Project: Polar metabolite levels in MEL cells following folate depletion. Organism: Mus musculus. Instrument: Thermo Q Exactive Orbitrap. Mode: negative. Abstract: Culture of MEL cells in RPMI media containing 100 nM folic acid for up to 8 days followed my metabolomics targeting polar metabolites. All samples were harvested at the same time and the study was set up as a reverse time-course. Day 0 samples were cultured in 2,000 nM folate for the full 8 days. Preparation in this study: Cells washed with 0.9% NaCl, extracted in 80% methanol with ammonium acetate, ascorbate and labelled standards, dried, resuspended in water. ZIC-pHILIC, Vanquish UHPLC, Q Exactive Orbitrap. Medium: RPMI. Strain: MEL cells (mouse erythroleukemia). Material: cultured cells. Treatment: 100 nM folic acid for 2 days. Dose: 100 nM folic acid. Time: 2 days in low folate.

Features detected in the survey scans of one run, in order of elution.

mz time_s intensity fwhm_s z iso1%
98.949 3 3.0e5 10 - -
116.929 14 5.3e5 48 - -
132.057 17 8.5e4 7 - -
130.042 17 2.9e4 13 - -
232.925 26 3.2e5 6 - -
132.057 26 1.6e5 6 - -
107.037 26 1.2e5 10 - -
121.052 26 1.2e5 9 - -
194.941 26 1.2e5 6 - -
148.052 26 7.7e4 7 - -
173.958 26 7.6e4 6 - -
120.057 26 5.6e4 6 - -
122.036 26 4.9e4 10 - -
150.068 26 4.1e4 18 - -
92.026 26 4.0e4 24 - -
118.041 26 3.4e4 28 - -
130.042 26 3.2e4 9 - -
275.169 30 2.9e4 39 - -
232.925 33 3.7e5 9 - -
194.941 33 1.4e5 6 - -
154.948 33 1.2e5 6 - -
132.057 33 8.5e4 6 - -
125.901 36 4.6e4 27 - -
76.970 38 4.7e5 30 - -
89.025 39 5.6e5 55 - -
94.978 41 6.5e4 22 - -
125.900 46 4.1e4 24 - -
232.925 49 2.0e5 7 - -
125.900 55 4.5e4 27 - -
116.929 63 4.3e5 9 - -
232.925 64 2.3e5 7 - -
370.870 64 8.1e4 18 - -
275.169 67 2.9e4 24 - -
232.925 75 4.2e5 10 - -
310.903 75 1.4e5 12 - -
370.870 75 1.2e5 13 - -
107.037 75 1.2e5 12 - -
132.057 75 1.2e5 7 - -
194.941 75 1.2e5 9 - -
121.052 75 1.0e5 10 - -
145.052 75 8.6e4 6 - -
173.958 75 8.5e4 6 - -
254.908 75 7.5e4 10 - -
174.955 75 7.0e4 7 - -
292.892 75 6.1e4 9 - -
82.041 75 3.2e4 52 - -
134.036 75 3.2e4 22 - -
186.078 75 3.1e4 24 - -
118.041 75 2.9e4 31 - -
94.984 79 7.1e4 27 - -
125.900 84 4.4e4 24 - -
232.925 87 1.9e5 6 - -
116.929 91 5.0e5 126 - -
148.052 94 5.2e4 12 - -
125.901 94 3.8e4 6 - -
791.494 95 5.9e5 10 1 54
416.762 95 4.0e5 7 2 46
817.509 95 3.5e5 10 1 45
843.526 95 3.4e5 9 1 58
415.755 95 2.4e5 9 2 59
388.787 95 2.4e5 9 2 51
769.509 95 2.2e5 10 1 67
856.517 95 1.6e5 9 - -
417.770 95 1.6e5 11 - -
880.520 95 1.5e5 10 - -
389.278 95 1.2e5 7 - -
389.780 95 1.1e5 6 - -
579.359 95 1.0e5 6 - -
767.494 95 1.0e5 7 - -
91.061 95 1.0e5 9 - -
765.479 95 1.0e5 6 - -
580.366 95 9.7e4 11 - -
566.351 95 8.8e4 6 - -
841.510 95 8.7e4 7 - -
94.984 95 8.7e4 48 - -
91.059 95 8.7e4 7 - -
96.171 95 8.2e4 6 - -
462.258 97 6.0e5 9 2 51
449.251 97 4.9e5 9 2 52
857.526 97 4.8e5 13 1 53
945.363 97 4.3e5 9 1 64
403.755 97 4.1e5 9 2 49
771.525 97 3.6e5 11 1 79
907.541 97 2.9e5 11 1 66
404.763 97 2.5e5 7 - -
461.251 97 2.5e5 10 2 53
402.747 97 2.4e5 7 2 45
390.747 97 2.3e5 10 2 56
379.755 97 2.3e5 9 2 52
423.754 97 2.0e5 7 2 42
391.755 97 1.9e5 7 2 52
717.478 97 1.9e5 11 1 51
365.739 97 1.7e5 11 2 53
378.747 97 1.6e5 10 2 62
855.511 97 1.5e5 11 - -
780.490 97 1.5e5 9 - -
435.235 97 1.4e5 7 - -
392.762 97 1.3e5 16 - -
691.462 97 1.2e5 10 - -
473.284 97 1.1e5 6 - -
